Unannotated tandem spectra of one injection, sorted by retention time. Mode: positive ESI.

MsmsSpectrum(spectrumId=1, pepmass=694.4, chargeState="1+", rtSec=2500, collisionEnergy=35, mz=np.array([243.2, 261.2, 335.4, 353.1, 461.3, 479.3, 497.3, 514.1, 514.8, 659.2, 676.2, 676.9]), ab=np.array([9, 19, 14, 100, 2, 3, 23, 11, 53, 13, 2, 5]))

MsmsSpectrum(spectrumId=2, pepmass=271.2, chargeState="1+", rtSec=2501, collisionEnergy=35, mz=np.array([127.1, 147.1, 149.4, 170.3, 177.2, 211.3, 215.1, 218.0, 225.0, 230.1, 230.9, 234.1, 243.2, 250.6, 253.3, 254.0, 257.0, 271.2]), ab=np.array([41, 26, 22, 21, 26, 23, 40, 40, 28, 100, 53, 29, 44, 38, 41, 79, 19, 45]))

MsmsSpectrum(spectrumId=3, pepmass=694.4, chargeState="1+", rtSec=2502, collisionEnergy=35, mz=np.array([243.2, 261.3, 335.2, 353.2, 497.2, 514.0, 514.8, 659.1, 676.3, 677.0]), ab=np.array([10, 17, 14, 100, 24, 6, 49, 12, 4, 3]))

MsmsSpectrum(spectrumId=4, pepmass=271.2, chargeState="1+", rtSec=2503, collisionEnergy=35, mz=np.array([109.1, 124.1, 146.9, 155.4, 161.3, 172.1, 189.1, 215.4, 220.4, 230.0, 233.0, 246.8, 250.5, 253.0, 253.9, 255.0, 261.4, 271.3]), ab=np.array([8, 5, 9, 4, 9, 6, 6, 8, 6, 22, 7, 7, 11, 43, 15, 9, 11, 100]))

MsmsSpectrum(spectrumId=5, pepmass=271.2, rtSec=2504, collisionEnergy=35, mz=np.array([146.9, 155.1, 174.8, 192.9, 210.2, 211.1, 212.1, 213.3, 215.2, 225.3, 227.7, 230.0, 234.0, 251.0, 252.7, 254.0, 259.0, 271.3]), ab=np.array([16, 14, 10, 11, 13, 12, 20, 19, 9, 21, 8, 25, 43, 12, 36, 77, 22, 100]))

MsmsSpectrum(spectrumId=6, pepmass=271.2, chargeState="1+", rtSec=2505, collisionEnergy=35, mz=np.array([114.9, 139.2, 151.0, 155.2, 161.3, 171.2, 203.5, 204.3, 211.1, 215.0, 229.0, 230.2, 234.0, 250.3, 252.2, 253.1, 254.0, 271.3]), ab=np.array([11, 16, 9, 28, 14, 26, 14, 9, 77, 26, 12, 25, 22, 31, 18, 100, 28, 74]))

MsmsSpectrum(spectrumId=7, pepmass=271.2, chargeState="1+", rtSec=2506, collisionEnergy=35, mz=np.array([124.2, 132.3, 135.1, 161.3, 164.2, 185.3, 189.2, 211.3, 215.2, 223.2, 225.1, 227.1, 228.4, 229.8, 252.3, 253.2, 254.2, 271.2]), ab=np.array([13, 22, 13, 8, 12, 13, 9, 21, 22, 22, 15, 29, 9, 11, 30, 51, 15, 100]))

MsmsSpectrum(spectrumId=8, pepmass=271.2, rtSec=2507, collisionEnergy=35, mz=np.array([105.8, 141.8, 147.1, 149.2, 165.2, 177.1, 188.3, 211.2, 214.3, 223.3, 225.1, 226.2, 230.2, 250.2, 253.1, 254.3, 254.9, 271.2]), ab=np.array([7, 16, 14, 19, 13, 8, 9, 8, 20, 18, 11, 20, 29, 32, 57, 39, 9, 100]))

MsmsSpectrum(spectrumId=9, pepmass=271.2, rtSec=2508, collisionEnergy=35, mz=np.array([109.1, 113.0, 124.1, 178.9, 194.4, 215.3, 225.0, 226.3, 226.9, 228.0, 228.8, 230.1, 231.3, 233.1, 243.2, 252.8, 254.1, 271.2]), ab=np.array([18, 7, 6, 12, 11, 8, 22, 15, 11, 13, 10, 89, 10, 5, 7, 100, 34, 48]))

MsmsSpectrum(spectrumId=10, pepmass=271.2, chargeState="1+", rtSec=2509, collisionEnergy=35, mz=np.array([93.1, 102.1, 114.0, 186.1, 189.1, 195.7, 213.2, 215.2, 225.0, 227.2, 228.0, 229.3, 229.9, 231.1, 235.0, 253.2, 254.1, 271.3]), ab=np.array([11, 10, 14, 10, 41, 22, 43, 31, 15, 80, 19, 100, 65, 56, 13, 27, 27, 33]))

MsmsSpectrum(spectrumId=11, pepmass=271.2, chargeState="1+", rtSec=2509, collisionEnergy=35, mz=np.array([109.2, 137.2, 147.1, 211.1, 216.2, 225.0, 227.2, 228.8, 230.2, 231.3, 235.4, 246.7, 252.3, 253.2, 254.2, 257.9, 258.6, 271.2]), ab=np.array([32, 44, 72, 63, 50, 81, 40, 36, 71, 42, 60, 44, 51, 55, 73, 32, 80, 100]))

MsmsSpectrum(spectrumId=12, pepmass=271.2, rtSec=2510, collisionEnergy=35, mz=np.array([90.7, 125.2, 147.4, 173.2, 211.6, 213.2, 226.3, 227.2, 229.4, 230.3, 232.0, 244.4, 247.8, 251.2, 252.1, 253.4, 254.1, 271.1]), ab=np.array([20, 17, 32, 23, 21, 24, 26, 17, 42, 20, 40, 30, 21, 38, 43, 51, 60, 100]))

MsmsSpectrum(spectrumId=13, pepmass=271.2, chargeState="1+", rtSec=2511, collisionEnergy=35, mz=np.array([124.2, 127.0, 136.1, 147.1, 166.3, 184.2, 188.2, 198.2, 207.6, 224.3, 225.2, 227.1, 234.6, 252.2, 253.4, 254.0, 259.6, 271.4]), ab=np.array([9, 13, 12, 13, 20, 9, 7, 20, 16, 7, 7, 8, 25, 15, 38, 29, 10, 100]))

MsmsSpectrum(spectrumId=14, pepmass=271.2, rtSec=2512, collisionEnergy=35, mz=np.array([95.1, 108.0, 115.1, 124.0, 130.3, 148.1, 199.2, 213.3, 216.4, 225.1, 226.6, 229.1, 230.0, 250.2, 251.2, 252.0, 253.1, 271.1]), ab=np.array([8, 18, 10, 7, 26, 26, 10, 8, 12, 14, 22, 17, 25, 11, 32, 16, 23, 100]))

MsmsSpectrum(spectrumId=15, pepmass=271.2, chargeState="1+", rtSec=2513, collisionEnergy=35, mz=np.array([109.1, 145.3, 147.3, 170.3, 211.1, 213.0, 215.2, 218.0, 225.1, 229.4, 230.2, 238.9, 243.2, 248.9, 252.3, 253.2, 262.1, 271.2]), ab=np.array([23, 21, 17, 34, 22, 47, 42, 27, 38, 51, 73, 24, 43, 35, 17, 63, 16, 100]))

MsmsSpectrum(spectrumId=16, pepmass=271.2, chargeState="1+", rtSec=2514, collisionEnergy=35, mz=np.array([134.1, 134.9, 147.2, 158.2, 162.9, 164.2, 182.6, 214.1, 215.1, 225.5, 226.2, 230.5, 232.7, 252.0, 252.9, 255.1, 262.1, 271.3]), ab=np.array([16, 50, 50, 27, 26, 26, 60, 21, 30, 33, 17, 89, 17, 68, 59, 45, 17, 100]))

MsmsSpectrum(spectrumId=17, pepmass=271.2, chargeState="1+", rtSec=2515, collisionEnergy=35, mz=np.array([112.7, 123.1, 127.0, 136.5, 156.3, 186.3, 211.2, 216.8, 226.4, 229.0, 230.2, 235.0, 240.0, 242.3, 252.3, 253.2, 254.3, 271.2]), ab=np.array([16, 28, 18, 13, 13, 18, 67, 13, 100, 13, 61, 17, 53, 35, 70, 60, 54, 73]))

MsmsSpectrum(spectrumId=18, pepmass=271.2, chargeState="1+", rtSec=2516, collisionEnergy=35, mz=np.array([137.1, 147.2, 183.2, 211.3, 213.5, 221.8, 225.1, 226.5, 227.2, 229.5, 230.2, 234.1, 234.7, 253.1, 254.1, 255.2, 263.2, 271.2]), ab=np.array([14, 14, 20, 27, 23, 38, 26, 30, 38, 42, 26, 15, 12, 38, 36, 41, 13, 100]))

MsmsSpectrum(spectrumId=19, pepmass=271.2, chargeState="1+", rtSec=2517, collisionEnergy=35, mz=np.array([112.9, 124.2, 136.4, 158.2, 195.1, 211.1, 215.4, 225.1, 227.4, 229.2, 230.4, 231.1, 250.2, 251.9, 253.2, 254.1, 261.6, 271.3]), ab=np.array([12, 13, 14, 20, 17, 26, 13, 17, 14, 46, 23, 15, 13, 37, 100, 45, 33, 53]))

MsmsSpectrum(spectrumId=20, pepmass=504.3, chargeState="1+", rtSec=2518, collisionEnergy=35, mz=np.array([215.3, 233.2, 307.2, 325.1, 469.2, 486.2, 486.9]), ab=np.array([7, 21, 11, 100, 16, 11, 29]))

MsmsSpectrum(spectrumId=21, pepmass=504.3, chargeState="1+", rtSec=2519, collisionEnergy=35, mz=np.array([215.2, 233.2, 307.3, 325.1, 469.2, 486.2, 486.9]), ab=np.array([7, 22, 11, 100, 16, 9, 31]))

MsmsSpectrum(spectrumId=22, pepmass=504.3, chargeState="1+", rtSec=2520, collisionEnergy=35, mz=np.array([215.2, 233.2, 307.2, 325.1, 469.2, 486.0, 486.8]), ab=np.array([8, 22, 11, 100, 19, 5, 37]))

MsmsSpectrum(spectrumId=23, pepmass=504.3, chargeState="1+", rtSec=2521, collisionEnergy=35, mz=np.array([215.3, 233.2, 307.2, 325.1, 469.2, 486.2, 487.0]), ab=np.array([8, 21, 9, 100, 16, 9, 30]))

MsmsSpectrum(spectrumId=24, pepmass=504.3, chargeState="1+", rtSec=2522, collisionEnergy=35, mz=np.array([215.2, 233.2, 307.2, 325.1, 469.3, 486.2, 486.9]), ab=np.array([7, 21, 11, 100, 16, 9, 30]))

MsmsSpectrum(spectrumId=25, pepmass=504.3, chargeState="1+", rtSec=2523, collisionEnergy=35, mz=np.array([215.1, 233.2, 307.3, 325.1, 469.3, 486.7]), ab=np.array([7, 21, 10, 100, 17, 41]))

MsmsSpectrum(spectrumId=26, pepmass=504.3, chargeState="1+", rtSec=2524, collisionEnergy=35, mz=np.array([215.3, 233.1, 307.3, 325.2, 469.2, 485.9, 486.8]), ab=np.array([7, 21, 11, 100, 16, 3, 39]))

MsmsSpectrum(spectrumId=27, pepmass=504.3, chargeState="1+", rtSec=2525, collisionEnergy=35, mz=np.array([215.2, 233.1, 307.2, 325.1, 469.3, 486.7]), ab=np.array([7, 22, 10, 100, 15, 41]))

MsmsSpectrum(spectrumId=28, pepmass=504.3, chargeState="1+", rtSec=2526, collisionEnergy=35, mz=np.array([215.2, 233.1, 307.2, 325.1, 469.2, 485.9, 486.7]), ab=np.array([7, 21, 12, 100, 14, 4, 38]))

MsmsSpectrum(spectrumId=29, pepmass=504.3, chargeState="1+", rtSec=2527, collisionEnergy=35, mz=np.array([215.3, 233.1, 307.3, 325.1, 469.3, 485.7, 486.7]), ab=np.array([6, 22, 12, 100, 17, 3, 38]))

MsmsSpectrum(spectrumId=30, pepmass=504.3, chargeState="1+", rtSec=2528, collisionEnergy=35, mz=np.array([215.3, 233.1, 307.3, 325.1, 469.2, 486.1, 486.8]), ab=np.array([6, 25, 12, 100, 17, 6, 33]))

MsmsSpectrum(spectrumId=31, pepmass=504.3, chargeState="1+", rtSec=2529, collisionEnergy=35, mz=np.array([215.2, 233.2, 307.4, 325.1, 469.2, 486.2, 486.8]), ab=np.array([6, 24, 13, 100, 17, 6, 34]))

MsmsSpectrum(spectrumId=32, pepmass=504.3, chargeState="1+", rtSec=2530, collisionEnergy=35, mz=np.array([215.3, 233.2, 307.2, 325.1, 469.3, 486.0, 486.9]), ab=np.array([6, 20, 10, 100, 17, 4, 36]))

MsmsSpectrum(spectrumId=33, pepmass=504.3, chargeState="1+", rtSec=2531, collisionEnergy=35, mz=np.array([215.3, 233.2, 307.2, 325.1, 469.2, 486.1, 486.8]), ab=np.array([8, 21, 12, 100, 15, 5, 35]))

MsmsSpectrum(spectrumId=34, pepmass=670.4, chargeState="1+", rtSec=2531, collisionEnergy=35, mz=np.array([219.3, 237.2, 311.2, 329.1, 473.3, 490.1, 490.9, 635.3, 652.6]), ab=np.array([2, 5, 26, 100, 9, 18, 45, 7, 9]))

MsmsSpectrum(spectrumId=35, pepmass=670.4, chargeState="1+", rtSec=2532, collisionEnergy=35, mz=np.array([219.2, 237.1, 255.2, 311.2, 329.1, 473.3, 490.1, 490.7, 635.3, 652.7]), ab=np.array([3, 5, 3, 26, 100, 9, 10, 59, 8, 10]))

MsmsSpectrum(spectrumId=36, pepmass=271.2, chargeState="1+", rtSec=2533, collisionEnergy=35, mz=np.array([124.0, 171.1, 201.2, 211.2, 213.3, 214.6, 216.2, 224.7, 225.4, 226.9, 229.9, 231.2, 243.1, 251.9, 253.0, 255.3, 257.5, 271.1]), ab=np.array([11, 14, 14, 24, 11, 20, 19, 14, 62, 29, 33, 34, 28, 32, 18, 17, 14, 100]))

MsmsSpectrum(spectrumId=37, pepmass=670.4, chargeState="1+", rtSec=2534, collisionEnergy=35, mz=np.array([219.2, 237.2, 311.2, 329.1, 473.3, 490.2, 490.9, 635.3, 652.8]), ab=np.array([2, 5, 28, 100, 8, 9, 57, 10, 12]))

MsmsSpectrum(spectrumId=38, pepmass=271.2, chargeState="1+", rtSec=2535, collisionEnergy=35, mz=np.array([111.2, 127.0, 140.9, 147.2, 148.4, 157.3, 158.2, 171.2, 177.4, 189.3, 193.1, 225.2, 229.1, 230.0, 252.2, 253.1, 254.0, 271.2]), ab=np.array([6, 8, 5, 17, 12, 9, 8, 15, 9, 16, 6, 30, 10, 35, 11, 34, 11, 100]))

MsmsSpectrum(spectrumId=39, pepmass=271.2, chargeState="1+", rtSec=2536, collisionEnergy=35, mz=np.array([114.0, 127.2, 142.1, 144.9, 148.0, 149.4, 157.1, 161.2, 165.2, 202.9, 211.3, 225.5, 230.5, 236.1, 253.0, 254.1, 255.8, 271.3]), ab=np.array([6, 5, 5, 9, 5, 6, 9, 10, 4, 4, 5, 15, 8, 4, 68, 19, 4, 100]))

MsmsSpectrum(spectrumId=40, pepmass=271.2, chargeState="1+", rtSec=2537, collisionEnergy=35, mz=np.array([124.1, 127.1, 136.2, 157.1, 158.9, 183.3, 191.2, 200.0, 201.2, 225.2, 227.4, 230.0, 230.9, 250.1, 251.3, 253.1, 254.3, 271.3]), ab=np.array([39, 23, 14, 15, 14, 15, 27, 24, 18, 38, 16, 19, 17, 20, 20, 42, 48, 100]))

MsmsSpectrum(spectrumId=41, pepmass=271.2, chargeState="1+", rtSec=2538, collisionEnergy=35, mz=np.array([85.2, 123.8, 125.6, 127.1, 154.1, 173.4, 191.1, 211.1, 213.1, 221.1, 225.2, 229.2, 230.0, 239.3, 248.1, 253.3, 254.5, 271.2]), ab=np.array([20, 24, 9, 13, 10, 20, 10, 39, 14, 16, 53, 9, 100, 10, 9, 35, 17, 57]))

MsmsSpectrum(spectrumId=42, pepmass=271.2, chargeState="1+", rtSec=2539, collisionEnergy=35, mz=np.array([84.9, 127.1, 130.2, 135.1, 148.1, 158.1, 203.2, 215.4, 225.0, 226.2, 230.2, 243.3, 247.6, 251.9, 253.8, 254.5, 262.2, 271.1]), ab=np.array([9, 25, 9, 13, 13, 8, 10, 38, 15, 19, 16, 7, 9, 37, 49, 14, 19, 100]))

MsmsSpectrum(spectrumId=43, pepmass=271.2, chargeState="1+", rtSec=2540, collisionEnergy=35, mz=np.array([116.2, 127.0, 147.3, 166.1, 203.3, 208.3, 215.3, 219.7, 225.0, 229.4, 230.1, 231.1, 252.1, 253.3, 254.2, 255.3, 258.4, 271.2]), ab=np.array([10, 19, 14, 10, 14, 31, 38, 20, 60, 16, 48, 24, 54, 100, 14, 24, 16, 86]))

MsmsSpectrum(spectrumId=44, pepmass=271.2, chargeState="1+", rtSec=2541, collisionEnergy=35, mz=np.array([124.4, 126.9, 141.0, 148.3, 155.0, 211.0, 224.9, 225.6, 226.5, 229.2, 229.9, 231.0, 250.7, 251.8, 252.4, 253.2, 257.1, 271.3]), ab=np.array([12, 38, 15, 22, 9, 31, 41, 39, 34, 54, 23, 12, 39, 18, 16, 44, 16, 100]))

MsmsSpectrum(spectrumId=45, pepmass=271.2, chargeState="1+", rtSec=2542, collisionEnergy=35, mz=np.array([110.1, 136.2, 149.2, 150.1, 159.3, 192.9, 197.3, 211.3, 215.0, 217.2, 225.1, 229.0, 230.3, 234.3, 253.2, 254.1, 256.3, 271.4]), ab=np.array([9, 45, 11, 20, 9, 17, 21, 29, 24, 30, 21, 36, 85, 11, 38, 45, 8, 100]))

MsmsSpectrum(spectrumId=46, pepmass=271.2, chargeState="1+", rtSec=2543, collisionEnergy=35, mz=np.array([127.2, 143.0, 148.1, 177.9, 179.0, 199.2, 207.1, 225.0, 226.2, 227.2, 230.1, 234.4, 250.4, 251.1, 252.1, 252.9, 254.1, 271.4]), ab=np.array([15, 16, 14, 15, 28, 16, 21, 95, 49, 42, 65, 32, 26, 72, 27, 26, 40, 100]))

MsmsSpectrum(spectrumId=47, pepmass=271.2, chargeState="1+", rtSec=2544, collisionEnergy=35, mz=np.array([109.3, 116.4, 135.2, 177.0, 193.1, 209.2, 211.2, 213.2, 215.0, 226.0, 227.3, 229.0, 230.1, 239.3, 252.2, 253.1, 255.2, 271.4]), ab=np.array([5, 9, 9, 8, 26, 6, 5, 11, 17, 23, 21, 17, 19, 40, 15, 7, 5, 100]))

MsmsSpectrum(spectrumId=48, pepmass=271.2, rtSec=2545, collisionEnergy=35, mz=np.array([107.0, 120.0, 135.2, 145.1, 150.2, 156.2, 171.4, 211.2, 212.1, 223.1, 225.1, 226.3, 228.9, 234.5, 235.4, 253.3, 254.0, 271.4]), ab=np.array([4, 15, 9, 18, 18, 7, 8, 6, 7, 4, 12, 7, 8, 38, 14, 79, 20, 100]))

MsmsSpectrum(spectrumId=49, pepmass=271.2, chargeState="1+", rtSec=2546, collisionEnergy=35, mz=np.array([109.1, 137.1, 171.2, 175.1, 207.2, 213.1, 214.4, 226.4, 229.1, 231.3, 234.2, 247.7, 250.7, 252.5, 253.2, 253.9, 258.9, 271.2]), ab=np.array([12, 13, 13, 12, 24, 33, 20, 35, 69, 52, 27, 33, 72, 100, 32, 75, 45, 66]))

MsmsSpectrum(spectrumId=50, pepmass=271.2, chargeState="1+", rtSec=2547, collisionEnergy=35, mz=np.array([108.0, 114.0, 135.1, 147.2, 148.2, 173.1, 185.1, 189.3, 200.2, 211.2, 213.6, 216.0, 225.2, 226.1, 230.3, 250.3, 253.3, 271.3]), ab=np.array([14, 32, 12, 20, 14, 15, 35, 49, 10, 45, 13, 10, 14, 10, 15, 41, 100, 51]))

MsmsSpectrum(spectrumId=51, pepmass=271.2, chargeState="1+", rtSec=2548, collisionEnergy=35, mz=np.array([99.1, 107.1, 137.9, 169.2, 187.2, 196.9, 208.2, 215.3, 218.0, 226.0, 229.8, 240.5, 243.1, 250.3, 252.2, 253.3, 255.2, 271.2]), ab=np.array([5, 9, 5, 7, 5, 13, 6, 5, 13, 19, 16, 11, 26, 14, 14, 18, 8, 100]))

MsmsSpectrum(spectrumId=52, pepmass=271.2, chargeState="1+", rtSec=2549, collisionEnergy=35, mz=np.array([94.2, 124.1, 127.3, 130.3, 135.2, 137.1, 158.2, 184.3, 185.4, 187.3, 188.0, 191.9, 211.2, 215.1, 230.0, 253.1, 258.9, 271.4]), ab=np.array([20, 21, 21, 11, 18, 16, 18, 34, 10, 15, 28, 60, 35, 16, 100, 96, 55, 94]))

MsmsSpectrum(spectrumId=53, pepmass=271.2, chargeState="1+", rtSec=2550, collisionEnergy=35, mz=np.array([85.0, 111.0, 123.1, 133.9, 135.1, 138.3, 149.2, 159.4, 175.3, 211.3, 212.8, 225.5, 228.2, 229.0, 236.3, 252.1, 253.0, 271.2]), ab=np.array([7, 6, 9, 15, 14, 10, 19, 23, 19, 9, 11, 10, 38, 13, 24, 10, 21, 100]))

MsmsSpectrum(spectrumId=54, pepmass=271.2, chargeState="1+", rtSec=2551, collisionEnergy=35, mz=np.array([98.9, 107.1, 112.8, 147.1, 169.0, 191.9, 200.4, 210.9, 224.2, 226.3, 227.1, 228.0, 229.0, 230.0, 231.3, 235.4, 253.0, 271.2]), ab=np.array([8, 12, 7, 25, 16, 13, 8, 42, 9, 13, 23, 8, 73, 26, 15, 11, 78, 100]))

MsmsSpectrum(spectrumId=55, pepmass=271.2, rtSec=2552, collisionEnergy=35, mz=np.array([125.3, 159.3, 165.0, 185.2, 197.3, 207.4, 211.5, 213.0, 215.3, 224.8, 226.1, 228.5, 229.9, 231.1, 253.1, 254.1, 258.3, 271.3]), ab=np.array([14, 14, 22, 12, 10, 9, 12, 11, 9, 9, 10, 25, 46, 13, 8, 41, 8, 100]))

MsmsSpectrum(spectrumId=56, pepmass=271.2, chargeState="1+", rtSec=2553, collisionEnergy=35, mz=np.array([95.1, 123.9, 127.3, 155.1, 163.5, 189.2, 197.2, 210.0, 211.2, 214.2, 224.9, 226.2, 228.9, 230.9, 243.3, 253.1, 254.4, 271.3]), ab=np.array([20, 26, 25, 13, 15, 20, 41, 18, 13, 12, 27, 10, 18, 52, 19, 25, 19, 100]))

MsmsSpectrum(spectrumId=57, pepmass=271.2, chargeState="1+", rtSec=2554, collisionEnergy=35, mz=np.array([141.0, 149.3, 158.9, 174.1, 189.2, 193.4, 195.2, 215.3, 216.0, 217.5, 225.0, 229.0, 230.0, 231.2, 242.1, 248.0, 253.1, 271.3]), ab=np.array([8, 14, 19, 5, 7, 10, 17, 10, 10, 9, 22, 20, 24, 18, 14, 9, 39, 100]))

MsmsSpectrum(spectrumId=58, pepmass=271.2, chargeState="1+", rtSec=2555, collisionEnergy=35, mz=np.array([113.9, 116.3, 129.4, 162.2, 164.2, 184.4, 197.5, 215.0, 225.2, 226.1, 227.4, 229.3, 230.1, 230.9, 235.1, 247.9, 253.1, 271.2]), ab=np.array([9, 9, 12, 7, 9, 10, 9, 10, 16, 12, 27, 18, 11, 8, 17, 15, 48, 100]))

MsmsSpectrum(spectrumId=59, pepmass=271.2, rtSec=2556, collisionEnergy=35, mz=np.array([131.1, 147.2, 157.0, 166.2, 175.3, 184.2, 195.4, 196.2, 211.0, 213.2, 213.9, 229.0, 230.1, 231.5, 250.7, 253.2, 254.1, 271.3]), ab=np.array([16, 26, 27, 15, 34, 15, 17, 22, 25, 14, 27, 28, 55, 34, 25, 33, 100, 95]))

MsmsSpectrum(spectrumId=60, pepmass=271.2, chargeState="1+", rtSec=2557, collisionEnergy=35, mz=np.array([90.8, 102.0, 124.0, 127.1, 170.9, 173.0, 189.3, 211.5, 214.4, 229.3, 229.9, 230.6, 231.4, 249.8, 253.2, 254.2, 255.5, 271.3]), ab=np.array([16, 35, 28, 20, 21, 21, 18, 12, 27, 19, 20, 15, 14, 24, 100, 45, 20, 80]))

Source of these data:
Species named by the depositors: Arabidopsis thaliana
MS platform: LTQ-FT (Thermo Fisher Scientific)
Run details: tissue: culture cell; ecotype: T87; organism: Arabidopsis thaliana
Study: Arabidopsis thaliana T87 culture cell metabolite analysis
